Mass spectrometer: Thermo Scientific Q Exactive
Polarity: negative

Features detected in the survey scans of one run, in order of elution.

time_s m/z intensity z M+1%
956 237.950 6.5e4 - -
956 278.932 4.6e4 - -
956 247.990 4.4e4 - -
956 121.014 3.9e4 - -
957 260.976 1.0e5 - -
957 200.955 5.1e4 - -
959 97.000 6.9e4 - -
959 147.030 4.3e4 - -
960 116.035 5.0e4 - -
961 96.960 4.0e5 - -
961 161.914 7.5e4 - -
961 260.892 4.4e4 - -
962 141.070 7.2e4 - -
963 133.014 1.1e5 - -
963 140.963 6.9e4 - -
964 96.960 4.4e5 - -
964 122.025 4.4e4 - -
964 223.138 4.0e4 - -
965 191.020 3.9e5 - -
965 238.910 4.7e4 - -
965 136.892 2.6e5 - -
965 135.895 9.0e4 - -
966 222.135 3.7e5 - -
966 121.014 4.9e4 - -
968 78.937 6.5e4 - -
968 111.009 4.9e4 - -
968 96.939 1.9e5 - -
969 181.947 7.8e4 - -
969 78.981 6.9e4 - -
969 95.011 6.8e4 - -
969 141.071 6.0e4 - -
969 94.951 7.7e4 - -
969 298.932 7.1e4 - -
969 140.964 6.4e4 - -
971 88.988 6.3e4 - -
971 254.959 5.7e4 - -
972 116.035 5.4e4 - -
973 97.000 2.4e5 - -
973 78.981 8.1e4 - -
973 95.010 8.1e4 - -
975 156.998 9.9e4 - -
976 336.888 1.0e5 - -
976 99.009 4.9e4 - -
977 96.939 2.5e5 - -
977 94.951 8.1e4 - -
977 80.963 5.0e4 - -
977 78.936 8.4e4 - -
978 159.965 1.4e5 - -
978 116.035 5.0e4 - -
979 198.918 1.1e5 - -
979 194.937 5.9e4 - -
979 412.882 5.8e4 - -
979 434.864 4.3e4 - -
979 216.928 4.3e5 - -
979 292.924 1.0e5 - -
979 156.998 9.2e4 - -
979 454.839 5.5e4 - -
979 158.925 4.5e4 - -
980 97.000 2.5e5 - -
980 141.071 6.1e4 - -
980 396.854 5.6e4 - -
980 78.981 8.6e4 - -
980 95.010 8.5e4 - -
980 130.135 3.9e4 - -
981 78.936 8.8e4 - -
981 94.951 8.6e4 - -
981 116.035 5.7e4 - -
983 94.951 7.8e4 - -
983 78.937 7.5e4 - -
983 141.071 5.1e4 - -
984 78.981 8.0e4 - -
985 236.903 1.7e5 - -
985 156.998 1.1e5 - -
985 276.895 9.4e4 - -
986 96.939 2.6e5 - -
986 98.974 1.4e5 - -
986 334.880 7.4e4 - -
986 130.040 4.0e4 - -
986 178.884 1.3e5 - -
987 95.011 8.2e4 - -
987 156.936 4.3e4 - -
988 176.936 3.3e5 - -
988 97.000 2.5e5 - -
988 197.895 1.2e5 - -
988 274.872 3.2e5 - -
988 314.880 2.2e5 - -
988 117.056 9.1e4 - -
988 98.956 4.9e4 - -
990 356.862 8.9e4 - -
991 95.010 1.0e5 - -
992 275.872 5.5e4 - -
992 294.906 4.3e4 - -
992 278.950 4.2e4 - -
992 352.850 9.1e4 - -
992 174.937 6.9e4 - -
992 236.992 4.2e4 - -
994 94.951 1.0e5 - -
994 253.924 3.9e4 - -
994 235.913 3.9e4 - -
996 175.946 6.3e4 - -
996 358.887 5.1e4 - -
997 86.000 2.4e5 - -
997 97.000 2.3e5 - -
997 95.010 1.0e5 - -
997 274.880 5.2e4 - -
997 155.063 4.3e4 - -
997 270.889 4.0e4 - -
997 130.135 3.9e4 - -
997 330.902 1.4e5 - -
997 196.910 4.5e4 - -
998 270.925 5.8e4 - -
998 196.904 4.4e4 - -
999 196.902 6.8e4 - -
999 176.944 4.9e4 - -
999 278.921 4.0e4 - -
999 140.964 5.6e4 - -
999 154.941 4.1e4 - -
1000 94.951 1.1e5 - -
1000 78.937 7.7e4 - -
1000 99.047 7.7e4 - -
1000 96.939 2.0e5 - -
1000 192.911 1.4e5 - -
1001 312.891 1.3e5 - -
1001 350.861 1.1e5 - -
1001 95.976 8.6e4 - -
1002 348.912 8.8e4 - -
1002 78.981 7.2e4 - -
1002 141.071 5.7e4 - -
1002 200.943 5.2e4 - -
1002 195.906 4.2e5 - -
1002 234.914 3.8e5 - -
1002 95.010 1.1e5 - -
1002 198.983 7.9e4 - -
1003 252.924 3.9e5 - -
1003 273.883 1.6e5 - -
1003 227.005 1.2e5 - -
1004 78.936 7.7e4 - -
1005 95.011 8.7e4 - -
1005 78.982 5.7e4 - -
1005 141.071 4.4e4 - -
1005 314.930 4.7e4 - -
1006 167.983 5.5e4 - -
1006 156.998 1.4e5 - -
1007 94.951 1.1e5 - -
1007 130.040 3.9e4 - -
1008 145.098 5.8e4 - -
1009 97.000 2.0e5 - -
1009 313.931 7.3e4 - -
1009 352.862 4.6e4 - -
1009 180.041 3.9e4 - -
1010 157.053 9.1e4 - -
1010 278.001 7.5e4 - -
1010 78.981 7.0e4 - -
1011 155.065 4.6e4 - -
1012 76.970 4.6e5 - -
1012 146.966 3.8e5 - -
1012 174.955 4.0e4 - -
1013 96.977 2.5e5 - -
1013 192.957 2.2e5 - -
1013 95.011 9.5e4 - -
1013 91.030 5.1e4 - -
1013 141.071 5.0e4 - -
1013 78.981 4.9e4 - -
1013 87.020 4.2e4 - -
1014 95.980 3.7e5 - -
1014 156.928 2.3e5 - -
1014 96.939 1.9e5 - -
1014 365.051 6.1e4 - -
1014 94.951 1.2e5 - -
1014 154.941 4.5e4 - -
1015 232.902 1.4e5 - -
1016 330.880 1.1e5 - -
1016 271.999 9.7e4 - -
1016 162.940 2.9e5 - -
1017 157.053 3.9e5 - -
1017 97.000 1.9e5 - -
1017 95.010 1.2e5 - -
1017 196.945 8.8e4 - -
1017 96.985 7.4e4 - -
1017 161.944 6.3e4 - -
1017 194.937 6.1e4 - -
1017 134.925 4.8e4 - -
1017 155.063 4.8e4 - -
1017 168.980 4.0e4 - -
1017 130.135 4.0e4 - -
1017 428.856 3.9e4 - -
1017 160.949 3.6e5 - -
1017 95.986 6.9e4 - -
1018 116.960 2.6e5 - -
1018 292.924 1.3e5 - -
1018 238.859 1.0e5 - -
1018 334.838 7.2e4 - -
1018 107.036 6.0e4 - -
1018 92.025 3.9e4 - -
1019 236.861 4.4e5 - -
1019 254.891 5.0e4 - -
1020 141.070 3.7e5 - -
1020 140.963 2.6e5 - -
1020 270.003 2.3e5 - -
1020 196.926 1.0e5 - -
1020 116.978 8.3e4 - -
1020 290.935 8.2e4 - -
1020 296.882 8.1e4 - -
1020 139.976 5.2e4 - -
1020 298.861 4.2e4 - -
1020 294.903 2.7e5 - -
1020 252.892 2.3e5 - -
1020 256.947 1.6e5 - -
1020 214.939 1.2e5 - -
1020 230.913 1.0e5 - -
1020 296.901 6.4e4 - -
1020 214.955 4.9e4 - -
1020 150.947 4.4e4 - -
1020 412.883 4.2e4 - -
1020 239.040 3.9e4 - -
1020 330.956 3.9e4 - -
1020 180.038 3.9e4 - -
1021 318.864 2.4e5 - -
1021 212.957 2.2e5 - -
1021 112.986 2.2e5 - -
1021 96.939 1.7e5 - -
1021 276.854 1.1e5 - -
1021 222.885 1.0e5 - -
1021 156.005 8.5e4 - -
1021 229.059 7.9e4 - -
1021 216.994 7.5e4 - -
1021 270.935 7.3e4 - -
1021 197.020 4.0e4 - -
1021 194.908 1.7e5 - -
1021 320.844 5.2e4 - -
1021 154.940 5.1e4 - -
1022 142.975 2.8e5 - -
1022 99.038 1.0e5 - -
1022 82.030 9.8e4 - -
1022 342.825 9.2e4 - -
1022 95.010 8.5e4 - -
1022 282.888 5.9e4 - -
1022 116.035 5.4e4 - -
1023 216.928 2.0e5 - -
1023 144.975 1.8e5 - -
1023 238.917 1.4e5 - -
1023 280.908 1.3e5 - -
1023 272.895 5.2e4 - -
1023 122.025 4.2e4 - -
1023 276.950 3.7e5 - -
1023 260.880 3.0e5 - -
1023 314.906 2.6e5 - -
1023 214.939 1.8e5 - -
1023 400.867 1.3e5 - -
1023 256.921 1.2e5 - -
1023 304.888 8.4e4 - -
1023 304.870 7.8e4 - -
1023 358.857 7.5e4 - -
1023 320.862 5.2e4 - -
1023 374.927 5.0e4 - -
1023 138.942 4.3e4 - -
1023 402.846 4.3e4 - -
1023 171.075 4.2e4 - -
1024 342.883 2.2e5 - -
1024 240.973 2.0e5 - -
1024 326.852 1.8e5 - -
1024 180.952 1.4e5 - -
1024 274.961 1.1e5 - -
1024 362.912 1.1e5 - -
1024 198.963 8.0e4 - -
1024 386.873 7.6e4 - -
1024 296.958 6.9e4 - -
1024 336.888 6.6e4 - -
1024 478.912 6.1e4 - -
1024 364.891 5.7e4 - -
1024 378.885 5.2e4 - -
1024 93.046 5.1e4 - -
1024 114.935 4.3e4 - -
1024 180.977 4.2e4 - -
1024 160.993 4.2e4 - -
1024 134.973 2.3e5 - -
1024 366.844 8.5e4 - -
1024 240.890 6.3e4 - -
1024 300.930 5.9e4 - -
1024 206.911 5.7e4 - -
1024 256.995 4.0e4 - -
1024 263.091 3.9e4 - -
1025 156.927 4.5e5 - -
1025 334.896 1.9e5 - -
1025 264.934 1.8e5 - -
1025 198.981 1.5e5 - -
1025 432.873 1.0e5 - -
1025 322.893 8.9e4 - -
1025 320.920 8.2e4 - -
1025 288.896 7.9e4 - -
1025 348.917 6.5e4 - -
1025 254.932 6.3e4 - -
1025 400.925 4.1e5 - -
1025 188.939 4.0e5 - -
1025 264.953 3.3e5 - -
1025 310.878 3.2e5 - -
1025 384.893 3.2e5 - -
1025 222.943 1.8e5 - -
1025 396.909 1.5e5 - -
1025 320.914 1.4e5 - -
1025 424.886 1.3e5 - -
1025 98.025 1.2e5 - -
1025 197.987 8.1e4 - -
1025 468.875 8.0e4 - -
1025 254.961 7.5e4 - -
1025 356.964 6.5e4 - -
1025 283.029 6.3e4 - -
1025 322.976 6.2e4 - -
1025 372.878 6.1e4 - -
1025 91.030 6.0e4 - -
1025 143.970 5.3e4 - -
1025 176.044 4.9e4 - -
1026 392.881 2.0e5 - -
1026 198.965 1.3e5 - -
1026 296.943 1.2e5 - -
1026 177.983 1.1e5 - -
1026 408.854 1.1e5 - -
1026 416.842 9.0e4 - -
1026 444.914 8.0e4 - -
1026 99.047 8.0e4 - -
1026 224.916 7.1e4 - -
1026 386.949 6.8e4 - -
1026 258.987 4.5e5 - -
1026 336.971 3.9e5 - -
1026 240.992 2.7e5 - -
1026 466.896 2.6e5 - -
1026 240.947 2.1e5 - -
1026 201.020 2.0e5 - -
1026 158.939 1.9e5 - -
1026 268.924 1.8e5 - -
1026 194.906 1.6e5 - -
1026 181.088 1.6e5 - -
1026 142.075 1.4e5 - -
1026 452.902 1.3e5 - -
1026 350.870 1.3e5 - -
1026 358.953 1.2e5 - -
1026 482.871 1.1e5 - -
1026 206.950 1.0e5 - -
1026 97.000 9.6e4 - -
1026 260.937 8.0e4 - -
1026 164.978 7.8e4 - -
1026 182.988 7.6e4 - -
1027 144.975 3.7e5 - -
1027 408.912 3.7e5 - -
1027 458.967 3.5e5 - -
1027 418.974 2.9e5 - -
1027 280.985 1.7e5 - -
1027 346.938 1.7e5 - -
1027 402.916 1.6e5 - -
1027 117.929 1.0e5 - -
1027 506.889 9.4e4 - -
1027 490.857 8.7e4 - -
1027 221.948 8.0e4 - -
1027 588.892 7.8e4 - -
1027 514.876 7.4e4 - -
1027 608.920 7.4e4 - -
1027 444.933 7.1e4 - -
1027 427.957 6.8e4 - -
1027 80.012 6.4e4 - -
1028 380.935 3.8e5 - -
1028 376.906 3.4e5 - -
1028 263.958 2.9e5 1 30
1028 239.997 2.6e5 - -
1028 482.928 2.5e5 - -
1028 548.899 2.0e5 - -
1028 474.884 2.0e5 - -
1028 436.928 1.7e5 - -
1028 416.899 1.6e5 - -
1028 370.899 1.4e5 - -
1028 646.934 1.4e5 - -
1028 540.969 1.3e5 - -
1028 354.925 1.1e5 - -
1028 467.957 1.0e5 - -
1028 654.864 9.9e4 - -
1028 236.065 8.6e4 - -
1028 253.078 7.5e4 - -
1028 580.848 7.4e4 - -
1028 283.023 6.1e4 - -
1028 462.938 2.5e5 - -
1028 490.915 2.4e5 - -
1028 362.988 2.2e5 - -
1028 564.931 1.9e5 - -
1028 500.977 1.7e5 - -
1028 101.010 1.5e5 - -
1028 299.006 1.1e5 - -
1028 212.090 9.4e4 - -
1028 216.060 7.5e4 - -
1028 328.793 7.2e4 - -
1028 572.861 6.4e4 - -
1028 93.046 6.2e4 - -
1029 222.913 4.1e5 - -
1029 101.981 3.0e5 - -
1029 99.038 2.7e5 - -
1029 98.974 2.4e5 - -
1029 180.931 2.4e5 - -
1029 232.979 1.6e5 - -
1029 304.852 1.6e5 - -
1029 246.856 1.6e5 - -
1029 428.940 1.5e5 - -
1029 484.919 1.2e5 - -
